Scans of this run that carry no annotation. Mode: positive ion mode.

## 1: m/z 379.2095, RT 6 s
{"m_z": [98.9740, 149.0238, 172.9447, 196.9412, 198.9620, 214.9527, 216.9486, 217.0130, 232.9641, 256.8743, 256.9657, 256.9969, 258.9593, 274.9728, 275.0108, 276.9597, 318.9656, 318.9886],
 "abundance": [53, 64, 133, 162, 46, 999, 56, 45, 168, 49, 255, 115, 191, 164, 85, 107, 136, 47]}

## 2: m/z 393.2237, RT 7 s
{"m_z": [149.0229, 167.0399, 216.9490, 270.9643, 271.9395, 272.9410, 274.9351, 288.9919, 290.9518, 308.8700, 318.1643, 332.8844, 332.9603, 332.9769, 333.0086, 351.0032, 374.9203, 374.9347],
 "abundance": [999, 168, 143, 267, 521, 883, 269, 386, 194, 698, 231, 103, 251, 118, 177, 425, 125, 204]}

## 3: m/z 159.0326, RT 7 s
{"m_z": [54.9842, 56.9639, 71.9501, 98.9706, 116.9797],
 "abundance": [209, 112, 126, 999, 107]}

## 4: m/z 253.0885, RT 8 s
{"m_z": [59.0632, 116.9681, 134.9773, 195.0352],
 "abundance": [324, 670, 66, 999]}

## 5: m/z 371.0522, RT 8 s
{"m_z": [59.0614, 116.9675, 195.0378, 232.9803, 250.9911, 286.9621, 292.9990, 328.9941, 329.0107, 371.0515],
 "abundance": [176, 274, 999, 110, 153, 123, 468, 219, 87, 813]}

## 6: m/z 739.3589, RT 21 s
{"m_z": [310.9122, 312.9097, 361.9157, 363.9127, 365.9099, 416.9134, 418.9102, 469.9152, 471.9099, 473.9088, 522.9114, 524.9095, 526.9044, 577.9102, 579.9037, 630.9065, 632.9056, 685.9030],
 "abundance": [346, 178, 229, 999, 845, 333, 372, 340, 575, 215, 323, 790, 450, 191, 167, 170, 200, 179]}

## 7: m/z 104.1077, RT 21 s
{"m_z": [58.0645, 59.0730, 60.0803],
 "abundance": [901, 83, 999]}

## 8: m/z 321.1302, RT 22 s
{"m_z": [112.8956, 114.8933, 138.9384, 140.9376, 186.8278, 188.8245, 220.9429, 222.9399, 222.9860, 244.7861, 246.7841, 262.7606, 321.1289],
 "abundance": [268, 126, 44, 15, 29, 32, 26, 13, 28, 39, 107, 15, 999]}

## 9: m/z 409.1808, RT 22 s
{"m_z": [112.8960, 114.8936, 136.9395, 138.9380, 210.8714, 212.8700, 212.9721, 234.9176, 236.9150, 308.8470, 310.8461, 409.1818],
 "abundance": [228, 411, 144, 38, 62, 212, 30, 70, 33, 77, 721, 999]}

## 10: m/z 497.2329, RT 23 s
{"m_z": [136.9402, 218.9433, 234.9166, 300.9441, 316.9189, 332.8906, 398.9227, 414.8948, 497.2311],
 "abundance": [567, 309, 262, 169, 595, 112, 186, 47, 999]}

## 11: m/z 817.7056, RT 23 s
{"m_z": [112.8960, 114.8901, 136.9393, 234.9164, 284.8054, 292.8720, 310.8476, 338.6961, 346.9073, 362.7240, 382.7683, 523.6423, 534.6420, 621.7258, 700.4296, 716.4184, 719.6785, 817.7061],
 "abundance": [554, 293, 510, 653, 269, 607, 719, 392, 264, 608, 278, 325, 615, 354, 375, 285, 999, 913]}

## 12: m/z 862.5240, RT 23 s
{"m_z": [262.7537, 286.8187, 310.8461, 336.6904, 508.6148, 510.5897, 532.6454, 534.6472, 568.5522, 590.6226, 592.6015, 636.4155, 664.5397, 666.5336, 706.3735, 764.4628, 764.5021, 764.6592],
 "abundance": [262, 181, 189, 494, 272, 332, 238, 248, 239, 244, 179, 422, 276, 908, 178, 351, 999, 185]}

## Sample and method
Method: positive ion mode
Run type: pooled QC
Data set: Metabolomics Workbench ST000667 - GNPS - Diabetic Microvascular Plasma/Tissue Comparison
